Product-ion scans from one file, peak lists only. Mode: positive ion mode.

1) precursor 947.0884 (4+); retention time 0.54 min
strong (>30%): 3328.357 756.197 974.556 861.112 873.203 325.365 622.700 346.624 359.317 266.853

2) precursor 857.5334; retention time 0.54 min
strong (>30%): 810.734 473.691 568.437 459.278

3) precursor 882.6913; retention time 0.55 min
strong (>30%): 777.220

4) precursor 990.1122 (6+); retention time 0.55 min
strong (>30%): 5005.000 4359.003 3516.337 3401.398 1492.962 2097.170 1434.491 1239.404 1036.628 2916.218 640.045 1146.278 589.830 513.061

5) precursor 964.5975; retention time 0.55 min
strong (>30%): 859.099 663.212 597.554 556.895

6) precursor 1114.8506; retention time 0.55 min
strong (>30%): 519.323 565.679 537.828 543.650

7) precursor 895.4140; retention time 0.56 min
strong (>30%): 702.114 503.094 446.959 503.318

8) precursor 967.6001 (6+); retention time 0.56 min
strong (>30%): 1154.079 668.668 1174.385 709.394 824.727 787.707

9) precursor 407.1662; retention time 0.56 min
strong (>30%): 184.985 126.139 124.881 52.980 55.072

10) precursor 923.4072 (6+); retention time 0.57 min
strong (>30%): 2583.247 3094.756 1783.847 2867.559 504.189 386.486 384.387

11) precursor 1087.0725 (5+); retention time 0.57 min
strong (>30%): 4015.130 4122.638 1611.299 2178.036 1107.630 1926.854 813.122 1216.260 561.165 409.851

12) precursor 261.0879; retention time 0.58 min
strong (>30%): 261.088
medium (5-30%): 82.945 105.110 104.107 220.019 80.948
weak (<5%): 104.992 164.930 107.115 106.112 140.904 199.978 198.975 142.901

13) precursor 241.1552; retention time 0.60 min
strong (>30%): 241.155
weak (<5%): 62.982 223.991 58.065 199.991 116.992 133.949 208.131

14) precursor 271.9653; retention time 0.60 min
strong (>30%): 214.006
medium (5-30%): 271.965

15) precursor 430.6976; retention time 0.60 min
strong (>30%): 226.952 158.964 90.977

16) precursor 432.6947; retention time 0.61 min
strong (>30%): 374.037 280.092 226.951
medium (5-30%): 375.040 104.107 158.965 90.977 228.957 221.019 227.955 228.040
weak (<5%): 198.975 160.969 318.802 160.035 176.041 296.025 159.967

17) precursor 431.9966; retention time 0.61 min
strong (>30%): 374.037
medium (5-30%): 227.955 226.951 158.964 90.977 159.968 296.026 228.040 160.035
weak (<5%): 228.019 236.951 168.964 258.111

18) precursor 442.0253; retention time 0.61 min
strong (>30%): 374.037

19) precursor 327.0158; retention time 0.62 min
strong (>30%): 191.041
medium (5-30%): 122.925
weak (<5%): 180.904

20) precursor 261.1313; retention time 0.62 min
strong (>30%): 261.131
medium (5-30%): 202.886 124.923
weak (<5%): 186.912 220.897 135.003 192.999 122.925 220.037 135.977 134.019

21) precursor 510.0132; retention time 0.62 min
strong (>30%): 374.037
medium (5-30%): 396.017
weak (<5%): 390.012 328.831 171.206 465.387

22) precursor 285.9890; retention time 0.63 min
strong (>30%): 150.014 228.038 149.993 168.964
medium (5-30%): 226.922 160.034
weak (<5%): 80.948 120.003 218.859

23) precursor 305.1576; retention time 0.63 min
strong (>30%): 305.158
medium (5-30%): 244.872 186.913 246.868 177.025
weak (<5%): 246.020 264.084 199.950 197.795 94.040 93.072 144.952

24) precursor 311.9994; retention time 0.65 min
strong (>30%): 244.011 184.938
medium (5-30%): 228.037 168.964 176.065 164.931 176.042
weak (<5%): 252.925 311.999 86.096

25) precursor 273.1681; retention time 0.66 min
strong (>30%): 273.167
weak (<5%): 204.884

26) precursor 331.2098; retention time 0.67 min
strong (>30%): 331.209
weak (<5%): 98.985 313.064 67.073

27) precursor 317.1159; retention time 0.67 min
strong (>30%): 196.877 180.904
medium (5-30%): 202.886 228.037 168.964 219.081 77.004 70.065

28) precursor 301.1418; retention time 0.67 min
strong (>30%): 301.140 180.904
medium (5-30%): 186.912 282.852
weak (<5%): 254.899 164.930 205.921 139.135

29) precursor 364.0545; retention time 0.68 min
strong (>30%): 296.066 228.037 104.107 280.092 296.026
medium (5-30%): 221.019 236.993 168.964 286.887 236.952 244.011
weak (<5%): 180.905 75.052 81.003 171.896

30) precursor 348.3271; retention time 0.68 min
strong (>30%): 280.092 348.326
medium (5-30%): 221.018 104.107 164.930 281.096
weak (<5%): 228.038 91.054 256.264 288.923 86.097

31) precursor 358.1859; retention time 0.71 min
strong (>30%): 184.074
medium (5-30%): 175.119
weak (<5%): 358.185

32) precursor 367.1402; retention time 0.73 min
strong (>30%): 184.073 104.107
medium (5-30%): 367.140

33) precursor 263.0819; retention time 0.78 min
strong (>30%): 263.082
weak (<5%): 164.930 142.948

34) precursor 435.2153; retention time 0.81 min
strong (>30%): 435.215
medium (5-30%): 380.975 374.720 149.140 70.879 51.032

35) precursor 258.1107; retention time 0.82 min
strong (>30%): 104.107 258.111
weak (<5%): 184.074 125.000 86.097

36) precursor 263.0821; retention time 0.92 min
strong (>30%): 263.082
medium (5-30%): 164.930
weak (<5%): 142.948 244.897

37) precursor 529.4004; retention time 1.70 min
strong (>30%): 184.073
weak (<5%): 529.399

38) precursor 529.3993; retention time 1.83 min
strong (>30%): 184.073
medium (5-30%): 104.107 529.399
weak (<5%): 511.390

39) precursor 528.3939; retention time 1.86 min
strong (>30%): 184.073 104.107 528.393
medium (5-30%): 510.380
weak (<5%): 345.330 419.817 61.896 79.933

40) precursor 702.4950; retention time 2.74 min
strong (>30%): 378.911 498.493 393.286 320.021 91.876 103.138 77.924 74.004 63.923

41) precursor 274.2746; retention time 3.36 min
strong (>30%): 274.274
weak (<5%): 259.882 163.730 222.277

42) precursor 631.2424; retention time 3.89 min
strong (>30%): 164.921 262.897
weak (<5%): 209.091 188.131 188.231

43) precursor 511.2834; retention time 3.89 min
strong (>30%): 142.939
weak (<5%): 363.941 129.914 65.062

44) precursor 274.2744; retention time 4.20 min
strong (>30%): 274.274

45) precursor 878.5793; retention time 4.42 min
strong (>30%): 415.175 471.238 527.298 563.225
medium (5-30%): 581.242 628.523 255.890 249.994 158.940 437.538 163.184 112.122

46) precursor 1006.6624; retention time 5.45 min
strong (>30%): 635.249 653.259 487.198 415.174 599.321 691.310 543.258 377.196 525.250 709.315 471.238 321.133 563.224 469.186
medium (5-30%): 581.308 527.299 747.372 433.254

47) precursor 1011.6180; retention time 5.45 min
strong (>30%): 1011.616
weak (<5%): 497.101 949.481 892.284 239.043 95.109 134.049 78.091

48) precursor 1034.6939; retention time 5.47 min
strong (>30%): 767.950 716.897 189.071 153.982 90.879 367.897 933.065 315.982 82.870 188.014 84.903

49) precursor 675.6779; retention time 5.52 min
strong (>30%): 338.342 184.073
medium (5-30%): 321.315 185.077 303.305 59.049
weak (<5%): 186.079 83.086 111.117 59.992 62.961

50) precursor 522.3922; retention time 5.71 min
strong (>30%): 350.379 522.391 368.387
medium (5-30%): 504.381 347.656 448.359 351.333 68.049

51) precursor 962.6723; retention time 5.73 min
strong (>30%): 227.766 422.917 540.768 548.563 379.264 550.235

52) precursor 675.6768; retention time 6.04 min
strong (>30%): 184.074 338.342
medium (5-30%): 321.314 303.304 186.921 59.050

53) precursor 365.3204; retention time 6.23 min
strong (>30%): 365.320
medium (5-30%): 159.117 157.100
weak (<5%): 203.053 211.146 198.137 344.920 185.042 358.108 126.126 238.237

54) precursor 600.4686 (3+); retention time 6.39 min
strong (>30%): 404.847 415.257 386.837
medium (5-30%): 133.086 600.468 177.112 1631.772 503.176 284.888 430.039
weak (<5%): 512.919 178.785 233.481 132.837 126.263 162.396 151.166 125.570

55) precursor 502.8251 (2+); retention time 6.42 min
strong (>30%): 386.837 404.848 284.889 368.827
medium (5-30%): 164.930 88.112 266.878 306.869
weak (<5%): 451.291 528.235 304.046 253.909 213.345 136.916 192.800 110.484 310.101 76.134

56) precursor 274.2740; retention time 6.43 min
strong (>30%): 274.274
weak (<5%): 204.937 79.092

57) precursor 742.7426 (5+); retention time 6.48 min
strong (>30%): 546.789 528.778
medium (5-30%): 644.770 3654.501 487.596 510.767 553.565 929.804 368.681 336.927 560.500 349.308 479.582 369.012 445.491

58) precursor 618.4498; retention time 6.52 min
strong (>30%): 311.259 308.198
medium (5-30%): 160.035 135.117 206.935
weak (<5%): 64.951 71.952

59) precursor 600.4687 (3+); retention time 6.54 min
strong (>30%): 404.847 386.837 415.254
medium (5-30%): 133.086 1760.381 1721.310 1746.007 1021.628 702.110 1034.122 720.396 618.393
weak (<5%): 177.113 295.210 238.910

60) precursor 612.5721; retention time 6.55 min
strong (>30%): 612.571
weak (<5%): 386.218 168.935 198.251

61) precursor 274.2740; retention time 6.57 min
strong (>30%): 274.274
weak (<5%): 57.070

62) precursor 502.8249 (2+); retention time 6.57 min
strong (>30%): 386.837 404.848 284.889
medium (5-30%): 164.929 368.827 266.878 88.112 306.870 91.375
weak (<5%): 404.798 360.060 120.437 445.659 104.908 144.527 87.925 90.027 94.793

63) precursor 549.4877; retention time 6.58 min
strong (>30%): 549.490
medium (5-30%): 71.086 85.101 81.070 95.086 520.149 237.220 105.140 446.189 259.712 82.931 78.009 84.932 63.916 54.980

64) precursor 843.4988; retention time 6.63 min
strong (>30%): 664.466 540.477 723.532
medium (5-30%): 416.983

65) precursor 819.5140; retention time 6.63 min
strong (>30%): 481.234 459.246
medium (5-30%): 339.288 383.258 437.120 213.132 543.025 163.068 350.180 452.674 351.423 111.947

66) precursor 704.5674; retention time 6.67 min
strong (>30%): 184.073
weak (<5%): 185.077 186.078

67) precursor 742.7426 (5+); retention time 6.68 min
strong (>30%): 546.787 528.780 644.767
medium (5-30%): 3142.765 608.744 2094.610 259.094

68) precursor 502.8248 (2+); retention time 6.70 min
strong (>30%): 386.837 404.848 284.888
medium (5-30%): 368.826 164.930 88.112 266.878
weak (<5%): 306.870 262.906 793.353 650.158 361.517 288.860

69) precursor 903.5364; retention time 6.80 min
strong (>30%): 577.520
medium (5-30%): 81.070 443.958 187.064 223.812 294.280 140.110

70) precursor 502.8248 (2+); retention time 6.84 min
strong (>30%): 386.837 404.848 284.889
medium (5-30%): 368.826 88.112 164.930 266.878 306.870 91.375 382.868
weak (<5%): 541.819 317.720 793.309 325.478 158.707 216.282 75.566 121.938

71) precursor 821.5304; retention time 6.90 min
strong (>30%): 483.247 459.248 339.290 120.966 59.049
medium (5-30%): 363.289 184.075 731.489 250.202 592.748 87.946 472.066 177.224 90.045

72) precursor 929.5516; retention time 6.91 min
strong (>30%): 603.533
medium (5-30%): 776.126 163.120 83.086

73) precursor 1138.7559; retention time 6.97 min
strong (>30%): 563.226 675.354 731.416 619.286 729.287
medium (5-30%): 787.477 785.354 843.536 219.174 272.962

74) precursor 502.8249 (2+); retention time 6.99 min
strong (>30%): 386.837 404.847 284.889
medium (5-30%): 88.112 368.826 164.930 266.879 306.870 386.884
weak (<5%): 719.623 533.857 514.754 342.401 245.922 95.916 196.278 93.218 92.261

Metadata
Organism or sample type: Homo sapiens
Mass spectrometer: Thermo Q Exactive Orbitrap
Material: LNCaP AI cells
Extract: butanol-methanol (1:1)
Method: positive polarity, reversed-phase C18
Strain: LNCaP AI
This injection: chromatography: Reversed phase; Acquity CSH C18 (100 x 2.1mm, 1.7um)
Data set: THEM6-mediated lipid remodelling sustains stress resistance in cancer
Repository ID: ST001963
